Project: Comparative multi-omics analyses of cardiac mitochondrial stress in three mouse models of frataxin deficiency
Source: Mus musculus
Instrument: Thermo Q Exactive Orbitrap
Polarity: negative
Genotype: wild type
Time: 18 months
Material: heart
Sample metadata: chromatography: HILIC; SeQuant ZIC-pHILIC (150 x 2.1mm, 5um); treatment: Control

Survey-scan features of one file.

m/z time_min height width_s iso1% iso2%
274.025 13.28 1.5e6 9 - -
230.991 13.28 9.5e5 15 5 4
88.004 13.28 8.9e5 50 - -
308.992 13.30 1.6e6 7 8 4
290.981 13.30 5.1e5 9 3 -
116.007 13.30 4.6e5 9 - -
386.969 13.32 5.4e5 9 13 -
133.021 13.32 4.3e5 14 7 31
117.019 13.34 1.1e6 100 - -
133.018 13.34 8.1e5 15 - -
168.991 13.34 5.3e5 16 - -
132.973 13.34 5.0e5 6 - -
133.054 13.34 4.3e5 5 - -
89.024 13.36 3.3e6 19 - -
128.035 13.36 1.5e6 97 - -
75.009 13.36 7.1e5 14 - -
362.051 13.38 2.3e6 12 10 2
96.970 13.42 4.9e6 15 - -
151.015 13.42 1.2e6 15 - -
115.004 13.44 1.4e7 19 5 1
259.022 13.44 8.0e6 11 7 2
356.999 13.44 1.1e6 14 7 4
71.014 13.44 5.6e5 15 - -
519.052 13.44 4.8e5 9 13 -
565.048 13.48 5.8e6 11 17 5
426.022 13.48 2.2e6 16 12 -
587.979 13.48 9.0e5 15 27 18
78.959 13.48 6.7e5 21 - -
505.988 13.50 1.6e7 14 11 3
263.475 13.50 2.1e6 14 23 -
293.486 13.50 1.3e6 14 23 -
201.026 13.50 5.8e5 25 - -
89.024 13.61 3.0e6 8 - -
112.052 13.61 7.3e5 106 - -
742.068 13.61 6.9e5 14 27 -
96.970 13.63 3.5e6 15 - -
75.009 13.63 7.0e5 91 - -
402.995 13.65 4.9e6 13 10 3
151.015 13.67 1.1e6 81 - -
207.015 13.76 7.7e6 18 7 2
423.023 13.76 4.7e5 9 14 -
135.030 13.78 1.5e7 24 4 1
152.986 13.80 3.9e5 14 - -
402.011 13.91 4.5e5 14 12 -
305.069 13.93 3.5e6 12 24 -
611.145 13.95 4.0e6 12 25 10
195.992 13.99 1.1e6 13 5 4
155.002 14.01 7.9e5 9 - -
154.975 14.06 5.8e5 14 - -
184.986 14.08 6.6e6 17 4 2
370.979 14.08 1.3e6 9 6 3
393.008 14.08 8.2e5 13 11 3
282.963 14.08 4.6e5 17 4 -
89.024 14.12 2.8e6 38 - -
155.002 14.14 7.8e5 7 - -
165.040 14.19 4.1e5 26 6 -
209.030 14.23 8.5e5 25 7 -
155.002 14.30 8.6e5 17 - -
665.069 14.30 7.3e5 14 21 6
194.906 14.30 4.4e5 27 - -
332.031 14.32 1.3e6 14 4 -
217.980 14.32 4.7e5 12 - -
88.004 14.36 9.0e5 48 - -
159.114 14.36 4.1e5 16 9 -
289.068 14.40 2.8e6 10 11 2
271.057 14.40 6.0e5 12 12 -
205.035 14.43 1.0e6 13 8 -
457.050 14.47 6.7e5 9 12 3
88.988 14.49 1.5e6 12 2 -
535.084 14.49 1.1e6 16 37 -
387.035 14.49 6.2e5 10 12 -
166.975 14.53 4.2e6 12 3 -
96.960 14.53 2.3e6 5 - -
334.958 14.53 8.7e5 9 8 3
78.959 14.53 5.4e5 14 - -
244.952 14.53 5.0e5 13 - -
264.943 14.58 5.8e6 9 3 4
176.926 14.58 6.2e5 9 - -
366.026 14.60 1.6e6 12 9 4
182.510 14.60 5.6e5 12 - -
282.953 14.60 3.9e5 12 - -
155.002 14.62 8.0e5 12 - -
194.927 14.64 8.4e6 9 - -
96.960 14.64 4.4e6 9 - -
442.017 14.64 1.3e6 18 11 4
196.923 14.64 7.3e5 9 - -
174.937 14.66 8.6e5 13 - -
204.999 14.66 7.3e5 21 6 -
336.016 14.69 4.8e5 14 9 -
179.014 14.71 4.6e5 81 - -
191.010 14.94 7.5e5 10 7 -
191.027 14.94 4.5e5 15 7 -
338.989 14.97 9.1e6 17 7 3
155.002 14.97 8.6e5 94 - -
147.030 14.97 5.8e5 189 - -
406.992 14.97 5.3e5 9 14 -
191.020 14.99 9.9e7 17 7 1
111.009 14.99 2.9e6 21 7 -
87.009 14.99 7.4e5 9 4 -
273.010 14.99 4.1e5 13 15 14
294.993 15.03 8.4e5 27 6 -
149.994 15.07 2.9e6 180 - -
109.004 15.07 1.7e6 6 - -
128.035 15.07 1.3e6 14 - -
151.015 15.07 1.0e6 176 - -
101.024 15.07 6.1e5 184 7 -
173.009 15.09 8.3e6 13 7 1
119.035 15.09 4.7e6 323 - -
129.019 15.09 3.1e6 14 5 1
89.024 15.09 2.7e6 52 - -
88.004 15.09 8.8e5 17 - -
96.970 15.20 1.3e6 12 - -
75.009 15.20 7.2e5 44 - -
109.004 15.25 1.6e6 168 - -
124.007 15.27 1.3e6 5 - -
179.014 15.33 6.2e5 39 - -
145.098 15.37 5.3e6 15 0 -
422.088 15.40 1.3e6 12 16 3
230.530 15.44 1.2e6 13 3 -
462.067 15.44 9.0e5 13 15 3
124.007 15.50 1.0e6 7 - -
89.024 15.68 2.4e6 17 - -
128.035 15.70 1.2e6 178 - -
88.004 15.70 9.1e5 44 - -
173.104 15.83 4.0e6 18 7 -
89.024 15.87 2.3e6 9 - -
89.024 16.03 2.3e6 27 - -
124.007 16.25 1.0e6 5 - -
155.002 16.52 8.2e5 20 - -
89.024 16.59 2.2e6 7 - -
155.002 16.63 8.0e5 9 - -
272.883 16.63 6.1e5 59 - -
194.906 16.72 3.8e6 70 - -
195.906 16.72 6.2e5 71 - -
155.002 16.77 7.8e5 9 - -
155.002 16.92 7.8e5 19 - -
124.007 16.99 7.7e5 5 - -
89.024 17.19 2.2e6 26 - -
116.929 17.22 2.0e6 81 - -
89.024 17.44 2.2e6 27 - -
155.002 17.46 7.8e5 16 - -
177.040 17.64 4.8e6 522 - -
88.004 17.64 8.4e5 42 - -
89.024 17.78 2.1e6 11 - -
88.004 17.78 8.2e5 15 - -
89.024 17.85 2.0e6 11 - -
141.017 17.87 5.6e6 90 - -
155.002 17.96 8.2e5 18 - -
221.025 17.98 1.5e6 164 7 18
179.014 17.98 1.2e6 152 - -
89.024 18.01 2.0e6 7 - -
75.009 18.03 9.5e5 131 - -
98.025 18.05 1.2e6 6 - -
83.025 18.05 7.5e5 8 - -
75.009 18.10 9.4e5 4 - -
75.009 18.17 8.4e5 18 - -
109.041 18.35 8.6e5 21 - -
155.002 18.40 4.0e5 14 3 -
83.025 18.44 1.8e6 7 - -
155.002 18.53 4.9e5 12 - -
141.017 18.58 2.8e6 12 - -
146.966 18.58 1.4e6 19 - -
221.025 18.58 1.2e6 14 6 -
96.970 18.58 6.3e5 29 - -
179.014 18.58 5.7e5 14 4 23
112.052 18.60 6.9e5 31 - -
106.041 18.62 3.3e6 7 - -
75.009 18.62 2.4e6 4 - -
112.004 18.62 5.9e5 4 - -
83.025 18.65 5.1e6 10 - -
85.004 18.65 1.4e6 10 - -
97.041 18.65 1.4e6 10 - -
92.011 18.65 8.9e5 5 - -
98.025 18.69 6.3e6 8 - -
109.041 18.69 3.9e6 8 3 -
107.025 18.69 2.5e6 9 - -
136.052 18.69 1.7e6 8 - -
113.036 18.69 1.7e6 10 - -
96.009 18.69 1.2e6 10 - -
95.025 18.69 1.2e6 10 - -
92.025 18.69 1.1e6 9 - -
86.025 18.69 1.0e6 10 - -
91.030 18.69 9.5e5 9 - -
82.030 18.69 7.1e5 10 - -
110.036 18.69 6.3e5 10 - -
119.025 18.69 6.1e5 5 - -
93.009 18.69 5.1e5 10 - -
105.046 18.69 4.2e5 8 - -
107.036 18.69 4.1e5 8 - -
118.041 18.69 4.1e5 8 - -
120.057 18.69 4.0e5 8 - -
117.019 18.80 2.8e6 13 - -
83.025 18.84 5.4e6 8 - -
111.020 18.84 2.2e6 6 - -
100.004 18.84 1.5e6 6 3 4
91.030 18.84 1.2e6 5 - -
130.015 18.84 7.2e5 16 - -
135.020 18.84 6.3e5 6 - -
142.026 18.84 4.0e5 6 - -
73.017 18.86 1.8e6 5 - -
